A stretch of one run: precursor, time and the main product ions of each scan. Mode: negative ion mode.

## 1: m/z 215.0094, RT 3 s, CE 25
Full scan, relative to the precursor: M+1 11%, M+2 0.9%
major (above 50% of base peak): 215.0093 | minor (below 15%): 186.8972

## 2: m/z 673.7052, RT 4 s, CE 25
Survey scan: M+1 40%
major (above 50% of base peak): 301.2317 | moderate (15-50%): 115.0711,119.9154,144.9060,219.1810,245.8546,301.1978,338.2430,346.3364,463.6526

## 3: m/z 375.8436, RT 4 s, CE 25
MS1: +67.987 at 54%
major (above 50% of base peak): 126.2301,153.3362,162.3636,230.8715

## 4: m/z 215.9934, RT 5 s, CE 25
major (above 50% of base peak): 215.9930 | moderate (15-50%): 125.8723,157.8624 | minor (below 15%): 122.8929,126.8802,144.0083,170.8696

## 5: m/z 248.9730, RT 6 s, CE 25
major (above 50% of base peak): 248.9729 | minor (below 15%): 112.9845,204.8959

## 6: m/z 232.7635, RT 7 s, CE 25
major (above 50% of base peak): 132.8670,134.8645,232.7636 | minor (below 15%): 97.0645,100.9250,102.9618,113.0228,116.9198,159.0656,176.9413,188.9420,212.1469

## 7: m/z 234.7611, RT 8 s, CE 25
major (above 50% of base peak): 134.8644,234.7610 | moderate (15-50%): 132.8666,136.8620 | minor (below 15%): 101.8898,190.8412

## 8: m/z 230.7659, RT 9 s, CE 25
major (above 50% of base peak): 132.8670 | moderate (15-50%): 230.7656 | minor (below 15%): 110.9436,112.8797,126.9046,144.9053,168.0568,182.8964,184.9493

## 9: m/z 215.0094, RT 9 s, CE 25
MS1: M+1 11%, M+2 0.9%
major (above 50% of base peak): 215.0093 | minor (below 15%): 214.9608,215.0585,215.1275

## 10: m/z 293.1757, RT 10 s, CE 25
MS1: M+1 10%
major (above 50% of base peak): 221.1538,236.1051,293.1780 | minor (below 15%): 193.1591

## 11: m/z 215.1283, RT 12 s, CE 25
major (above 50% of base peak): 157.8623,215.1272

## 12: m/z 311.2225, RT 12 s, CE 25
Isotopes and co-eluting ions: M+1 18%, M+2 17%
major (above 50% of base peak): 311.2257 | moderate (15-50%): 136.9096,174.9558,293.2116 | minor (below 15%): 144.9009,146.9611,180.8986,230.2464

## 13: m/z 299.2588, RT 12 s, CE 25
major (above 50% of base peak): 299.2587 | moderate (15-50%): 271.0079 | minor (below 15%): 82.0476,111.9832,192.1592,252.9962,259.0547,271.2268

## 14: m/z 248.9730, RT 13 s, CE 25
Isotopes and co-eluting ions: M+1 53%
major (above 50% of base peak): 248.9729 | minor (below 15%): 112.9846,204.8966

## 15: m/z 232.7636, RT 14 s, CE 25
major (above 50% of base peak): 132.8669,134.8644,232.7637 | minor (below 15%): 97.0647,111.0050,116.9195,145.9233,159.0656,176.9415,188.9418

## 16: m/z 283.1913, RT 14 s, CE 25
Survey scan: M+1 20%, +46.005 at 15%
major (above 50% of base peak): 283.1942 | moderate (15-50%): 231.1505,265.1817 | minor (below 15%): 182.2262

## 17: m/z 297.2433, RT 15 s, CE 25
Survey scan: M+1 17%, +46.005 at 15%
major (above 50% of base peak): 297.2432 | minor (below 15%): 297.1164,297.2080,297.2729

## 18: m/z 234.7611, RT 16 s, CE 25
major (above 50% of base peak): 134.8643,234.7609 | moderate (15-50%): 132.8671,136.8618 | minor (below 15%): 144.9068,191.0719

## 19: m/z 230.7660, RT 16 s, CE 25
major (above 50% of base peak): 132.8669 | moderate (15-50%): 230.7658 | minor (below 15%): 110.8683,110.9512,127.9685,147.8083,182.8977,184.9494

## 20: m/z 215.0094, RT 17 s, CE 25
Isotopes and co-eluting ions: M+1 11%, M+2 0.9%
major (above 50% of base peak): 215.0093 | minor (below 15%): 214.9609,214.9703,215.0483,215.0585,215.1279

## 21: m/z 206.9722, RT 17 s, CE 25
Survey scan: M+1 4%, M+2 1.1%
major (above 50% of base peak): 162.9820,206.9723 | moderate (15-50%): 118.9920

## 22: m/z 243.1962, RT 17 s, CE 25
major (above 50% of base peak): 174.9550,243.1973 | moderate (15-50%): 146.9604,225.1496 | minor (below 15%): 78.0792,122.8934

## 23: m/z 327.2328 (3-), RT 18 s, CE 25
major (above 50% of base peak): 136.9091,146.9376,180.8990,190.9282 | moderate (15-50%): 75.0076,91.5740,126.2265,140.7859,180.8602,198.0598,230.3378,283.2424,301.2213,401.1861,429.7501,431.6200

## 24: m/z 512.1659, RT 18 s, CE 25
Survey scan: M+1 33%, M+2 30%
major (above 50% of base peak): 230.8526,331.1742,436.1516 | moderate (15-50%): 331.7788

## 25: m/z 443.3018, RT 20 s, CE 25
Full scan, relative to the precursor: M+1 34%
major (above 50% of base peak): 113.0228,144.8934,257.7752,301.2324,427.9264 | moderate (15-50%): 418.4182

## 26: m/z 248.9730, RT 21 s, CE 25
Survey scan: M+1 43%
major (above 50% of base peak): 248.9730 | minor (below 15%): 112.9844

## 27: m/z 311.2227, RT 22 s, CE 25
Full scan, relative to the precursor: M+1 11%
major (above 50% of base peak): 174.9549,311.2248 | moderate (15-50%): 293.2126 | minor (below 15%): 184.8593,247.2531,280.8001

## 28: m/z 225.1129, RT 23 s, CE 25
major (above 50% of base peak): 99.9247,123.9010,141.9114,225.1123 | moderate (15-50%): 88.9647,110.9383,153.8058,181.1234

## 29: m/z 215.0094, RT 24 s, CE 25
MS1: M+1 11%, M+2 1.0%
major (above 50% of base peak): 215.0092 | minor (below 15%): 214.9601,215.0480,215.0574,215.1277

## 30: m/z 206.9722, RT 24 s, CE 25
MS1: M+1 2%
major (above 50% of base peak): 162.9820 | moderate (15-50%): 206.9721 | minor (below 15%): 118.9920,127.8686,163.1128

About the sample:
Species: Mus musculus
Mass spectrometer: Thermo Q Exactive Plus Orbitrap
Material: liver
Treatment: 24 h fasting then N-acetylcysteine
Time: 3 h NAC
Genotype: wild type
Method: negative mode, reversed phase C18
Sample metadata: chromatography: Reversed phase; ACQUITY UPLC CSH C18 (100 x 2.1mm,1.7um)
Data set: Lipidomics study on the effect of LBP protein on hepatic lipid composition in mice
